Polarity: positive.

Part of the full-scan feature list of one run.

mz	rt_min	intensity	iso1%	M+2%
283.206	7.47	4.5e3	-	-
131.086	7.47	4.1e3	-	-
737.388	7.47	4.1e3	-	-
383.277	7.47	4.4e3	-	-
502.330	7.48	8.3e3	-	-
229.141	7.48	5.6e3	-	-
305.247	7.48	2.0e4	20	-
522.355	7.48	1.3e4	26	-
562.423	7.49	7.2e3	35	-
343.788	7.49	5.7e3	-	-
679.416	7.49	6.3e3	-	-
378.299	7.49	5.0e3	-	-
564.401	7.50	8.6e3	29	-
256.263	7.50	2.0e4	-	-
149.081	7.50	4.6e3	-	-
338.345	7.51	9.7e3	-	-
241.885	7.51	9.2e3	-	-
151.034	7.51	8.7e3	-	-
310.309	7.51	5.4e3	-	-
504.342	7.51	4.8e3	32	-
142.985	7.51	4.5e3	-	-
133.063	7.51	4.1e3	-	-
158.028	7.52	2.1e4	8	-
343.286	7.52	1.6e4	-	-
257.266	7.52	3.9e3	-	-
256.266	7.52	2.2e4	-	-
185.115	7.53	5.1e3	-	-
219.210	7.54	2.8e4	16	-
352.179	7.54	2.2e4	20	39
311.152	7.54	2.1e4	21	38
255.232	7.54	1.1e4	-	-
318.228	7.54	7.6e3	35	-
293.180	7.54	6.9e3	-	-
334.205	7.55	9.0e3	18	-
473.416	7.56	2.2e4	-	-
484.437	7.56	2.0e4	28	-
735.674	7.56	1.8e4	-	-
378.183	7.56	8.3e3	44	-
360.210	7.56	7.0e3	-	-
455.181	7.56	3.4e4	19	-
714.737	7.56	3.1e4	11	-
368.199	7.56	2.9e4	43	-
159.076	7.56	2.0e4	9	-
377.185	7.56	1.7e4	44	-
804.399	7.56	1.0e4	-	-
325.140	7.56	9.4e3	20	-
753.360	7.56	9.0e3	-	-
529.254	7.56	8.4e3	29	-
585.317	7.56	4.2e3	-	-
538.344	7.57	6.8e3	-	-
703.451	7.57	4.6e3	-	-
510.451	7.57	2.0e4	31	-
703.844	7.57	6.9e3	-	-
519.360	7.58	4.3e3	-	-
805.404	7.58	4.0e3	-	-
259.170	7.58	3.3e4	17	-
327.217	7.58	3.1e4	29	-
717.678	7.58	1.8e4	-	-
605.550	7.58	1.4e4	38	-
203.180	7.58	1.3e4	17	-
245.227	7.58	1.3e4	-	-
185.132	7.58	9.8e3	-	-
411.179	7.58	7.3e3	28	-
740.548	7.58	7.3e3	-	-
755.366	7.58	5.9e3	41	99
546.356	7.58	5.3e3	-	-
263.201	7.58	5.1e3	-	-
149.095	7.58	4.7e3	-	-
592.474	7.58	4.7e3	-	-
553.324	7.58	4.4e3	-	-
461.203	7.58	4.3e3	-	-
768.572	7.59	3.4e4	30	-
207.138	7.59	2.4e4	-	-
669.416	7.59	1.7e4	40	11
687.388	7.59	1.6e4	43	43
217.158	7.59	1.4e4	-	-
627.533	7.59	1.3e4	-	-
706.587	7.59	1.3e4	19	-
223.170	7.59	1.2e4	-	-
128.063	7.59	1.2e4	-	-
115.053	7.59	1.0e4	-	-
249.185	7.59	9.5e3	-	-
666.479	7.59	9.5e3	-	-
131.085	7.59	9.1e3	-	-
171.117	7.59	8.6e3	-	-
209.154	7.59	8.5e3	-	-
177.164	7.59	8.1e3	-	-
633.514	7.59	8.0e3	43	-
802.537	7.59	8.0e3	-	-
135.117	7.59	7.8e3	-	-
191.179	7.59	7.2e3	-	-
792.587	7.59	7.2e3	-	-
189.126	7.59	7.1e3	-	-
121.101	7.59	7.0e3	-	-
175.149	7.59	7.0e3	-	-
346.276	7.59	6.8e3	-	-
91.054	7.59	6.6e3	-	-
427.305	7.59	6.2e3	-	-
193.121	7.59	6.0e3	-	-
437.192	7.59	6.0e3	-	-
105.069	7.59	5.9e3	-	-
609.490	7.59	5.9e3	-	-
163.148	7.59	5.5e3	-	-
151.149	7.59	5.4e3	-	-
129.069	7.59	5.4e3	-	-
147.116	7.59	5.3e3	-	-
167.106	7.59	5.3e3	-	-
137.132	7.59	5.3e3	-	-
848.539	7.59	5.2e3	-	-
117.070	7.59	4.9e3	-	-
831.567	7.59	4.9e3	-	-
119.086	7.59	4.8e3	-	-
213.164	7.59	4.8e3	-	-
243.210	7.59	4.6e3	-	-
629.547	7.59	4.4e3	-	-
173.134	7.59	4.3e3	-	-
588.443	7.59	4.0e3	52	-
419.252	7.59	4.0e3	-	-
157.102	7.59	3.9e3	-	-
850.551	7.59	3.2e4	38	11
778.534	7.59	3.2e4	42	-
118.066	7.59	2.7e4	-	-
359.165	7.59	1.9e4	18	-
854.565	7.59	1.2e4	-	-
728.577	7.59	1.1e4	-	-
794.589	7.59	1.0e4	-	-
675.432	7.59	8.7e3	40	-
816.583	7.59	7.2e3	36	-
417.198	7.59	7.1e3	-	-
767.573	7.59	6.9e3	-	-
145.101	7.59	5.7e3	-	-
437.197	7.59	5.5e3	-	-
575.506	7.59	5.5e3	-	-
592.466	7.59	5.2e3	31	-
725.830	7.59	4.6e3	-	-
358.163	7.59	4.6e3	-	-
813.682	7.59	4.4e3	-	-
876.565	7.60	9.2e3	49	26
536.464	7.60	8.8e3	34	-
814.634	7.60	5.0e3	-	-
793.557	7.60	4.7e3	-	-
471.331	7.60	4.2e3	-	-
502.326	7.60	2.0e4	22	-
282.281	7.61	3.3e4	20	-
313.273	7.62	2.2e4	21	-
425.287	7.62	1.9e4	23	-
123.091	7.63	5.4e3	-	-
510.354	7.64	1.7e4	24	-
279.096	7.65	2.2e4	-	-
143.959	7.65	4.0e3	-	-
149.083	7.65	4.0e3	-	-
369.211	7.66	2.8e4	20	-
331.593	7.66	5.4e3	-	-
353.233	7.66	5.4e3	-	-
295.243	7.66	5.1e3	-	-
314.257	7.66	4.5e3	-	-
174.130	7.66	4.4e3	-	-
385.178	7.66	7.1e3	-	-
552.401	7.67	1.5e4	28	-
369.344	7.67	8.7e3	-	-
689.398	7.67	4.2e3	-	-
574.383	7.68	2.6e4	26	-
437.195	7.68	8.1e3	-	-
506.362	7.68	7.6e3	28	-
650.415	7.68	5.0e3	-	-
445.337	7.68	4.3e3	-	-
565.312	7.68	2.4e4	27	-
343.287	7.68	2.0e4	44	-
744.588	7.68	1.5e4	41	-
789.616	7.68	1.5e4	-	-
376.320	7.68	1.2e4	23	-
577.518	7.68	1.1e4	51	-
203.179	7.68	7.7e3	-	-
763.602	7.68	7.1e3	-	-
489.362	7.68	7.0e3	-	-
303.218	7.68	6.1e3	-	-
772.608	7.68	6.1e3	-	-
601.516	7.68	5.8e3	35	-
181.159	7.68	5.7e3	-	-
121.100	7.68	5.5e3	-	-
628.536	7.68	5.2e3	-	-
629.543	7.68	4.4e3	-	-
470.458	7.68	4.2e3	-	-
760.863	7.69	3.3e4	7	-
834.592	7.69	3.3e4	30	-
723.494	7.69	3.0e4	-	-
184.073	7.69	2.4e4	-	-
734.566	7.69	2.3e4	-	-
764.541	7.69	2.0e4	50	-
730.538	7.69	2.0e4	-	-
790.559	7.69	2.0e4	38	-
175.148	7.69	2.0e4	12	-
746.590	7.69	1.9e4	37	-
740.552	7.69	1.9e4	-	-
161.132	7.69	1.7e4	-	-
189.164	7.69	1.7e4	14	-
193.159	7.69	1.3e4	-	-
163.149	7.69	1.3e4	-	-
147.117	7.69	1.3e4	-	-
792.586	7.69	1.3e4	-	-
558.351	7.69	1.2e4	-	-
603.533	7.69	1.2e4	43	-
149.132	7.69	1.2e4	-	-
207.173	7.69	1.2e4	-	-
133.102	7.69	1.2e4	-	-
546.485	7.69	1.1e4	42	-
461.197	7.69	1.1e4	23	-
344.242	7.69	1.1e4	37	21
543.479	7.69	1.0e4	35	-
312.198	7.69	8.6e3	-	-
119.085	7.69	8.3e3	-	-
259.242	7.69	7.9e3	-	-
105.070	7.69	7.8e3	-	-
750.532	7.69	7.8e3	40	-
718.571	7.69	7.5e3	71	45
735.581	7.69	7.4e3	-	-
91.054	7.69	6.4e3	-	-
614.451	7.69	6.1e3	-	-
738.525	7.69	6.0e3	38	-
561.491	7.69	5.7e3	-	-
109.101	7.69	5.7e3	-	-
599.500	7.69	5.2e3	44	-
803.516	7.69	5.2e3	-	-
498.455	7.69	4.9e3	-	-
774.606	7.69	4.4e3	-	-
167.143	7.69	4.3e3	-	-
625.517	7.69	4.2e3	42	-
820.520	7.69	4.1e3	47	-
797.512	7.69	3.9e3	-	-
725.830	7.69	3.2e4	7	-
783.073	7.69	2.6e4	-	-
335.165	7.69	2.4e4	20	-
724.513	7.69	2.3e4	-	-
808.867	7.69	2.2e4	-	-
741.532	7.69	1.9e4	-	-
361.234	7.69	1.7e4	24	-
802.535	7.69	1.6e4	-	-
836.609	7.69	1.5e4	32	-
395.354	7.69	1.3e4	35	-
700.487	7.69	1.2e4	30	-
179.142	7.69	1.2e4	-	-
796.581	7.69	1.2e4	-	-
816.578	7.69	1.1e4	35	-
748.524	7.69	1.1e4	-	-
221.227	7.69	1.1e4	-	-
263.533	7.69	1.1e4	-	-
749.517	7.69	1.0e4	-	-
722.505	7.69	8.5e3	-	-
135.117	7.69	8.3e3	-	-
360.225	7.69	8.1e3	-	-
165.127	7.69	8.0e3	-	-
341.162	7.69	7.6e3	-	-
783.212	7.69	6.3e3	-	-
469.232	7.69	5.9e3	-	-
219.210	7.69	5.9e3	-	-
628.542	7.69	5.2e3	-	-
858.594	7.69	4.9e3	-	-
588.430	7.69	4.9e3	57	-
447.247	7.69	4.9e3	-	-
559.367	7.69	4.8e3	-	-
336.174	7.69	4.7e3	-	-
95.086	7.69	4.7e3	-	-
860.612	7.69	4.2e3	-	-
745.479	7.69	4.2e3	-	-
854.564	7.70	2.5e4	36	27
536.371	7.70	2.5e4	-	-
794.579	7.70	2.1e4	-	-
666.481	7.70	1.9e4	35	16
876.569	7.70	1.8e4	44	24
742.545	7.70	1.6e4	29	-
707.376	7.70	1.3e4	36	39
395.349	7.70	1.3e4	35	-
824.551	7.70	1.2e4	-	-
393.197	7.70	1.2e4	16	-
639.387	7.70	1.1e4	38	53
793.549	7.70	9.4e3	-	-
360.221	7.70	9.1e3	-	-
848.541	7.70	9.1e3	31	-
770.607	7.70	7.0e3	-	-
546.356	7.70	6.7e3	-	-
818.598	7.70	6.4e3	-	-
359.240	7.70	5.4e3	-	-
518.320	7.70	5.0e3	-	-
780.833	7.70	4.5e3	-	-
334.161	7.70	4.1e3	-	-
728.563	7.70	2.2e4	-	-
413.266	7.70	1.9e4	23	-
578.416	7.70	1.3e4	28	-
301.075	7.70	1.0e4	-	-
822.524	7.70	6.5e3	33	-
820.512	7.70	4.3e3	45	-
600.398	7.71	2.1e4	30	-
457.346	7.71	4.8e3	40	-
840.527	7.71	3.9e3	-	-
624.319	7.71	1.4e4	-	-
538.342	7.71	7.4e3	-	-
247.241	7.71	5.2e3	-	-
445.339	7.71	4.3e3	-	-
362.243	7.71	4.0e3	-	-
339.290	7.72	2.2e4	-	-
645.297	7.72	1.2e4	28	-
357.299	7.72	9.2e3	-	-
406.264	7.72	6.2e3	-	-
182.962	7.72	4.0e3	-	-
713.444	7.72	4.8e3	-	-
537.340	7.73	2.5e4	-	-
626.394	7.73	5.3e3	-	-
407.312	7.73	4.2e3	-	-
716.549	7.73	1.1e4	35	-
354.280	7.73	6.4e3	-	-
353.264	7.74	9.4e3	-	-
494.317	7.74	8.1e3	-	-
415.234	7.74	6.2e3	-	-
185.117	7.74	7.4e3	-	-
672.523	7.76	1.5e4	31	-
343.788	7.76	6.9e3	-	-
354.286	7.76	6.9e3	-	-
678.500	7.76	4.9e3	-	-
677.477	7.76	5.2e3	-	-
633.450	7.78	6.3e3	39	-
628.499	7.78	2.1e4	28	-
548.302	7.78	1.1e4	29	-
639.287	7.78	3.9e3	-	-
492.345	7.79	3.2e4	-	-
369.338	7.79	2.3e4	23	-
554.318	7.79	2.2e4	22	-
510.586	7.79	1.7e4	-	-
489.293	7.79	8.0e3	24	-
281.212	7.79	4.2e3	-	-
210.127	7.80	1.2e4	13	-
584.471	7.80	2.2e4	28	-
590.356	7.80	7.1e3	31	-
217.107	7.80	6.0e3	-	-
472.361	7.80	4.3e3	-	-
104.107	7.81	1.2e4	-	-
552.642	7.81	8.7e3	-	-
589.425	7.81	8.6e3	-	-
229.139	7.81	6.8e3	-	-
256.263	7.81	4.6e3	-	-
387.182	7.81	9.2e3	22	-
375.228	7.82	2.3e4	21	-
540.449	7.82	2.3e4	27	-
247.244	7.82	1.3e4	22	-
400.304	7.82	4.3e3	-	-
379.283	7.83	3.5e4	20	-
247.241	7.83	1.3e4	22	-
358.301	7.83	1.1e4	-	-
545.401	7.83	1.1e4	30	-
515.311	7.83	9.9e3	-	-
441.250	7.83	7.0e3	-	-
540.443	7.83	2.1e4	29	-
484.472	7.83	2.1e4	28	-
518.359	7.83	1.8e4	27	-
395.351	7.83	1.6e4	28	-
536.607	7.83	1.5e4	-	-
580.333	7.84	1.7e4	-	-
496.422	7.84	1.8e4	26	6
501.375	7.84	1.7e4	26	-
497.419	7.85	4.8e3	23	-
616.372	7.85	4.1e3	35	-
363.182	7.85	3.2e4	21	34
351.226	7.85	1.0e4	19	-
289.254	7.85	8.5e3	22	-
345.210	7.85	4.8e3	-	-
541.329	7.85	3.9e3	-	-
457.348	7.86	2.0e4	27	-
165.990	7.86	1.0e4	-	-
452.396	7.86	9.1e3	25	-
435.367	7.86	6.2e3	-	-
794.592	7.86	5.7e3	-	-
355.069	7.87	1.3e4	26	-
372.101	7.87	5.5e3	-	-
559.130	7.88	2.2e4	49	33
413.325	7.88	2.0e4	26	-
371.102	7.88	1.3e4	-	-
391.340	7.88	1.2e4	-	-
539.349	7.88	9.5e3	-	-
560.127	7.88	9.2e3	-	-
369.298	7.88	2.1e4	19	-
347.315	7.88	5.7e3	-	-
69.994	7.88	4.1e3	-	-
334.310	7.89	4.0e3	-	-
91.505	7.89	1.5e4	-	-
141.984	7.91	3.5e4	17	-
140.996	7.91	1.4e4	-	-
100.511	7.91	4.9e3	-	-
526.308	7.91	4.4e3	-	-
868.543	7.92	1.0e4	-	-
167.987	7.92	4.6e3	-	-
488.358	7.92	3.1e4	-	-
98.962	7.92	1.7e4	10	39
883.501	7.92	4.4e3	-	-
279.092	7.93	2.5e4	-	-
236.070	7.93	5.4e3	-	-
445.335	7.93	4.4e3	-	-
565.363	7.93	1.2e4	-	-
99.513	7.93	1.2e4	-	-
893.555	7.93	9.0e3	-	-
217.104	7.93	7.6e3	-	-
383.206	7.93	4.5e3	-	-
